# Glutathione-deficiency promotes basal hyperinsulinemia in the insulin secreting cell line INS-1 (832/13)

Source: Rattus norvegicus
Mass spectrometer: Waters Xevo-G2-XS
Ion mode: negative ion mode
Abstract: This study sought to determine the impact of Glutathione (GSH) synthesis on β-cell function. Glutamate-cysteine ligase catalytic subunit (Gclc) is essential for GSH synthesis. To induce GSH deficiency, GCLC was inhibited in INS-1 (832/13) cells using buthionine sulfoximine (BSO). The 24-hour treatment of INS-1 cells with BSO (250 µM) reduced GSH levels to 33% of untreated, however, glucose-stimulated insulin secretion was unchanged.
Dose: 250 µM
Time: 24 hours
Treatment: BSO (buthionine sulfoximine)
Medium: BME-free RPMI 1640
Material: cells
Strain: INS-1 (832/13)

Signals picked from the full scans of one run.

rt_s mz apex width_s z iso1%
325 130.060 1.4e4 3 1 7
325 232.925 1.2e4 5 - -
325 212.223 1.2e4 110 - -
325 390.140 1.1e4 3 1 18
325 116.070 7.9e3 4 - -
325 255.232 7.0e3 34 1 17
325 180.065 6.1e3 13 - -
325 198.048 5.3e3 3 - -
326 286.061 1.3e4 3 - -
326 128.034 5.3e3 5 - -
327 187.107 6.4e3 4 - -
329 282.055 7.3e3 3 - -
329 446.060 5.1e3 3 1 18
329 364.060 7.3e3 4 1 17
329 140.031 6.4e3 4 - -
329 222.037 6.0e3 2 - -
330 241.013 6.4e4 2 - -
330 203.027 2.7e4 4 1 7
330 400.130 1.5e4 2 - -
330 186.037 1.5e4 4 - -
330 341.092 1.2e4 3 - -
330 454.184 1.0e4 4 1 28
330 423.096 8.6e3 3 1 15
330 382.051 8.5e3 2 - -
330 481.188 7.1e3 5 - -
330 263.103 6.5e3 2 - -
330 482.131 6.5e3 2 - -
330 505.097 5.9e3 3 1 21
330 564.134 5.2e3 2 1 25
330 378.130 2.0e4 4 1 16
330 74.024 1.2e4 3 - -
330 481.182 7.8e3 5 - -
330 431.157 6.9e3 8 1 28
332 187.096 1.7e4 2 - -
332 462.091 5.5e3 3 1 18
332 245.326 2.6e4 2 - -
332 386.083 1.3e4 3 - -
332 171.005 8.2e3 2 - -
332 327.045 7.2e3 2 - -
332 330.018 6.7e3 3 - -
332 152.994 2.1e4 2 - -
332 78.957 8.7e3 2 - -
332 201.025 5.8e3 20 - -
332 513.073 5.6e3 2 - -
333 554.091 1.3e4 2 1 18
333 226.039 5.4e3 4 - -
333 218.009 1.8e4 4 - -
333 427.100 8.4e3 5 1 17
333 546.140 6.2e3 4 - -
333 415.046 5.5e3 3 - -
334 430.157 3.8e4 7 - -
334 595.108 2.0e4 3 1 17
334 166.017 1.8e4 4 1 5
334 371.038 1.2e4 4 - -
334 268.048 9.3e3 4 1 13
334 79.955 6.7e3 4 - -
334 349.072 5.4e3 4 1 17
335 374.093 1.3e4 4 1 14
335 549.194 6.5e3 4 1 21
335 284.046 5.1e3 5 - -
335 562.164 1.3e4 3 1 20
335 327.086 9.2e3 3 - -
335 282.110 7.2e3 7 - -
335 345.079 4.8e4 3 1 12
335 217.109 5.1e3 4 - -
336 360.137 1.7e4 3 1 22
337 280.029 1.4e4 4 - -
337 413.091 6.4e3 3 1 20
338 195.304 3.5e4 3 - -
338 177.039 3.5e4 4 1 9
338 336.091 1.7e4 3 - -
338 327.093 1.0e4 3 1 15
338 162.029 1.9e4 6 1 12
338 215.065 1.5e4 3 - -
338 74.023 9.8e3 4 - -
339 203.027 1.8e4 6 - -
339 156.026 1.7e4 4 - -
339 171.038 1.7e4 3 - -
339 165.040 1.4e4 4 - -
339 154.946 1.9e4 8 - -
339 232.925 1.4e4 8 - -
339 239.087 7.0e3 12 - -
340 357.140 6.0e3 3 - -
340 198.089 8.6e3 3 - -
340 301.075 8.3e3 3 - -
341 419.182 2.1e4 3 1 17
341 288.056 1.4e4 3 - -
341 302.061 9.5e3 3 1 15
342 242.079 3.7e4 3 - -
342 387.107 1.5e4 3 1 16
342 172.957 3.5e4 8 - -
343 196.993 9.5e3 5 - -
343 343.080 4.1e4 2 1 13
343 239.090 5.2e3 3 - -
343 447.208 1.0e4 3 1 24
343 398.121 6.6e3 8 - -
344 371.036 2.8e4 4 - -
344 427.099 1.0e4 3 1 17
344 460.165 1.2e4 3 - -
345 546.140 1.5e4 3 1 16
345 187.999 8.3e3 3 - -
345 433.055 7.0e3 3 1 17
345 595.357 5.7e3 2 - -
345 392.166 5.7e3 3 1 24
345 617.092 5.1e3 2 1 19
345 286.369 6.8e4 2 - -
345 368.061 5.2e4 3 1 13
345 308.041 3.3e4 3 1 9
345 475.065 2.4e4 2 1 14
345 166.250 1.3e4 2 - -
345 79.956 1.3e4 3 - -
345 354.048 1.0e4 3 - -
345 136.006 9.8e3 3 1 6
345 904.159 9.3e3 2 1 34
345 248.970 8.2e3 2 - -
345 401.130 7.9e3 4 1 22
345 573.125 7.3e3 2 1 22
345 218.009 6.0e3 3 - -
345 344.018 5.5e3 3 - -
345 341.108 5.6e4 3 1 13
346 579.206 1.3e4 4 1 24
346 466.122 6.9e3 4 1 24
346 502.116 1.3e4 2 1 20
346 404.103 2.6e4 4 1 14
346 377.084 2.3e4 4 1 15
346 535.181 2.2e4 2 1 24
346 506.153 1.1e4 3 1 26
346 270.225 8.0e3 2 - -
347 102.055 1.1e4 3 - -
347 164.037 8.9e3 3 - -
347 290.087 3.2e4 8 - -
347 253.087 2.8e4 3 - -
347 209.058 1.1e4 3 - -
347 94.979 1.0e4 20 - -
347 248.973 9.0e3 11 - -
347 278.042 8.6e3 3 - -
347 551.273 5.3e3 3 1 35
348 232.925 8.3e3 3 - -
348 464.089 6.1e3 4 - -
348 322.068 9.1e3 3 - -
348 165.019 7.7e3 2 - -
348 445.129 6.3e3 2 - -
348 355.117 6.5e3 2 - -
348 487.175 2.6e4 1 1 19
348 361.116 1.5e4 2 - -
348 528.201 1.4e4 2 1 25
348 363.105 5.8e3 5 - -
348 446.175 5.4e3 6 1 25
349 332.089 1.6e4 2 - -
349 454.111 1.0e4 3 - -
349 230.037 7.4e4 10 1 5
349 167.043 1.7e4 8 - -
349 251.097 5.9e3 6 - -
349 406.146 5.2e3 10 - -
350 508.194 6.2e3 9 - -
350 363.100 5.0e3 9 - -
350 227.066 5.2e4 5 1 8
350 395.115 1.1e4 4 1 17
350 292.059 6.7e3 4 1 14
350 145.286 7.7e4 2 - -
350 314.289 3.0e4 5 - -
350 405.141 3.0e4 9 - -
350 649.216 1.4e4 4 1 24
350 329.086 1.3e4 5 - -
350 985.318 7.9e3 3 1 32
350 296.085 6.4e3 8 - -
350 359.125 5.7e3 3 1 28
350 84.044 4.9e3 4 - -
351 481.165 6.0e4 4 1 16
351 313.435 5.6e4 7 - -
351 145.859 3.1e4 3 - -
351 101.071 1.0e4 4 - -
351 118.040 8.1e3 6 - -
351 221.092 6.7e3 3 - -
351 125.034 6.3e3 3 - -
351 203.020 5.0e3 10 - -
351 288.087 2.4e4 3 1 14
351 817.268 1.4e4 3 1 30
351 239.087 6.4e3 8 - -
352 1199.064 9.8e3 3 2 138
352 287.125 5.6e3 8 - -
353 217.064 1.5e4 2 - -
353 270.167 1.1e4 2 - -
353 273.090 6.8e3 5 - -
353 269.162 5.4e3 2 - -
354 104.034 6.2e4 4 1 3
354 231.057 1.4e4 4 - -
354 186.037 6.2e3 6 - -
355 303.111 2.2e4 3 1 10
355 113.034 6.1e3 3 - -
355 131.045 1.2e4 3 - -
356 272.086 7.4e4 6 - -
357 172.956 9.4e3 6 1 12
357 286.099 1.2e4 2 - -
357 154.946 5.9e3 6 - -
357 407.136 5.4e3 3 - -
357 160.081 5.1e3 6 - -
357 358.122 5.6e4 3 1 15
358 448.153 4.2e4 4 1 35
358 239.040 6.0e3 4 - -
358 101.023 1.9e4 3 1 5
358 457.154 5.5e3 4 - -
359 308.097 7.7e4 3 1 12
359 190.071 5.8e4 5 1 8
359 228.063 1.3e4 2 1 9
359 232.082 8.3e3 4 1 13
359 365.078 7.9e3 3 - -
359 335.113 5.6e3 3 1 21
359 290.088 5.0e3 6 - -
359 379.121 1.3e4 3 1 17
359 469.153 1.1e4 2 1 19
359 251.039 8.7e3 2 - -
359 275.049 7.9e3 3 - -
359 262.091 6.0e3 3 - -
359 445.599 3.8e4 2 2 31
359 166.061 1.3e4 3 - -
359 248.063 1.2e4 3 - -
359 282.065 1.1e4 8 1 13
359 107.047 9.7e3 3 1 10
359 343.116 9.0e3 3 - -
359 355.111 8.5e3 2 - -
359 892.211 7.0e3 3 1 37
359 547.784 6.6e3 4 2 59
359 188.044 6.6e3 3 - -
359 334.113 3.7e4 3 - -
359 403.132 1.5e4 3 1 19
359 418.103 5.4e3 3 - -
360 367.121 1.1e4 4 1 17
360 344.107 5.0e3 4 - -
360 322.111 5.6e4 2 - -
360 433.193 1.7e4 3 1 18
360 331.112 9.8e3 5 - -
360 288.087 5.7e3 6 - -
360 377.060 5.2e3 5 - -
360 299.098 2.3e4 4 - -
360 161.045 1.1e4 3 - -
360 293.085 6.6e3 4 - -
360 167.064 5.4e3 2 - -
361 118.049 3.9e4 7 - -
361 286.103 1.8e4 3 - -
361 937.374 8.3e3 3 1 32
361 539.166 6.7e3 2 - -
361 262.088 6.6e3 2 - -
361 411.164 6.2e3 3 - -
361 1194.478 5.0e3 3 1 46
361 231.060 6.7e4 3 - -
361 383.115 2.8e4 3 1 24
361 245.076 1.7e4 4 - -
361 398.118 1.1e4 3 - -
361 258.072 9.2e3 3 - -
361 253.009 7.8e3 4 - -
361 388.147 5.9e3 3 - -
361 319.092 5.8e3 5 - -
361 447.175 5.2e3 3 - -
362 242.366 6.3e4 1 - -
362 442.124 4.4e4 2 1 12
362 226.048 4.0e4 4 - -
362 316.440 3.5e4 2 - -
362 830.323 1.8e4 2 1 27
362 707.193 1.6e4 3 1 20
362 168.042 1.6e4 3 1 6
362 185.021 1.2e4 3 - -
362 243.237 1.0e4 2 - -
362 956.335 1.0e4 2 1 31
362 410.098 9.9e3 4 - -
362 499.183 9.8e3 3 1 19
362 494.194 9.2e3 3 1 17
362 964.300 8.9e3 3 1 32
362 450.090 7.0e3 3 1 14
362 816.306 6.7e3 2 1 27
362 375.152 6.3e3 3 - -
362 454.125 5.7e3 3 - -
362 942.316 5.3e3 2 - -
362 78.957 7.1e4 3 - -
362 197.021 6.3e4 3 1 6
362 152.994 4.7e4 3 - -
362 257.096 1.1e4 4 - -
362 417.163 5.2e3 4 - -
363 537.206 1.2e4 3 1 22
363 281.103 6.4e4 2 - -
363 236.076 2.5e4 4 - -
363 287.087 2.4e4 2 - -
363 218.067 6.0e3 3 - -
363 195.049 8.1e4 4 1 6
363 407.128 4.1e4 3 - -
363 282.110 9.5e3 4 - -
363 227.112 8.0e3 4 - -
363 362.105 7.2e3 3 1 39
363 301.100 6.7e3 3 - -
363 116.034 6.3e3 4 - -
364 448.153 3.5e4 4 - -
364 328.112 3.3e4 3 1 11
364 343.112 2.7e4 3 - -
364 373.123 1.1e4 5 - -
364 463.153 8.5e3 3 1 23
364 344.111 5.6e3 4 - -
365 457.154 9.2e3 4 1 24
365 583.194 7.3e3 5 - -
365 337.111 5.9e3 4 - -
365 248.973 8.9e3 3 - -
365 493.165 5.9e3 5 - -
366 399.143 2.4e4 3 1 16
366 396.116 2.8e4 2 1 19
366 305.099 1.4e4 11 1 15
366 418.185 1.9e4 3 - -
366 365.081 1.1e4 4 - -
366 374.087 1.0e4 4 - -
366 173.091 5.2e3 5 - -
366 238.091 5.0e3 5 - -
366 408.161 1.1e4 3 1 19
367 374.084 1.0e4 8 - -
367 608.788 9.1e3 3 2 64
367 196.993 1.2e4 5 - -
368 94.979 1.2e4 18 - -
368 230.037 8.6e3 6 - -
368 154.946 1.7e4 6 - -
368 214.071 1.4e4 54 - -
368 172.956 3.0e4 6 - -
369 270.063 5.6e4 3 1 9
369 182.021 2.2e4 6 1 6
369 319.114 5.7e3 3 - -
369 239.078 4.7e4 3 1 9
369 161.045 1.8e4 3 - -
369 506.135 1.5e4 3 - -
369 367.105 1.3e4 2 - -
369 479.115 1.2e4 3 1 18
369 333.059 8.7e3 5 - -
369 221.013 7.0e3 2 - -
369 238.094 6.7e3 6 - -
369 626.167 5.7e3 2 1 24
370 225.061 7.1e3 3 - -
370 382.097 1.3e4 2 - -
370 427.108 1.1e4 2 1 15
370 391.099 1.1e4 1 - -
371 299.025 3.6e4 2 - -
371 517.140 1.6e4 2 1 18
371 597.191 1.2e4 2 - -
371 615.190 9.5e3 2 1 26
371 556.165 8.7e3 5 - -
371 442.168 9.1e3 2 1 17
371 621.220 8.3e3 4 1 29
371 719.257 7.0e3 4 - -
372 214.315 6.3e4 4 - -
372 1162.204 4.9e4 2 1 23
372 78.957 4.6e4 3 - -
372 152.994 3.3e4 3 - -
372 140.011 2.6e4 3 - -
372 296.051 2.6e4 3 1 8
372 903.169 2.1e4 2 1 37
372 418.101 1.8e4 3 1 17
372 376.101 1.7e4 2 - -
372 495.160 1.3e4 2 - -
372 467.059 6.7e3 3 - -
372 508.143 6.6e3 2 - -
372 1140.203 5.8e3 2 1 44
372 941.137 5.5e3 3 1 24
372 281.027 5.0e3 1 - -
372 451.300 2.3e4 3 - -
373 648.219 6.0e3 5 - -
373 255.232 5.7e3 2 - -
373 474.127 1.6e4 5 - -
373 618.325 1.4e4 4 1 34
373 299.025 3.6e4 3 1 6
373 431.585 1.8e4 3 2 34
373 484.142 1.1e4 3 1 16
373 864.183 5.4e3 3 1 42
374 274.177 4.5e4 3 1 13
374 511.213 3.4e4 2 1 16
374 507.103 1.1e4 2 - -
374 391.101 9.1e3 3 - -
374 427.108 8.5e3 3 1 16
374 909.379 2.4e4 3 1 46
374 454.182 1.6e4 3 2 45
374 931.356 8.1e3 3 1 58
374 172.957 3.0e4 8 - -
374 154.946 1.7e4 8 - -
374 382.101 8.4e3 3 - -
374 931.364 7.5e3 2 1 64
374 240.127 5.5e3 2 - -
375 359.154 1.2e4 3 1 15
375 232.925 8.4e3 7 - -
375 322.067 5.9e3 4 1 18
376 117.017 6.1e4 2 - -
376 121.031 1.6e4 3 - -
376 398.121 6.2e3 3 - -
377 248.973 9.2e3 6 - -
377 116.034 6.7e3 3 - -
377 196.993 1.3e4 8 1 15
377 567.200 7.3e4 3 - -
377 566.195 1.6e4 3 - -
377 267.070 1.4e4 3 - -
377 628.333 7.4e3 3 1 23
377 154.060 1.7e4 8 1 10
377 325.187 5.3e3 3 - -
378 237.090 8.3e4 14 - -
378 519.212 8.2e3 4 - -
378 399.154 7.9e4 3 - -
378 388.121 7.5e4 3 - -
378 590.242 6.9e4 4 - -
378 398.149 4.3e4 3 - -
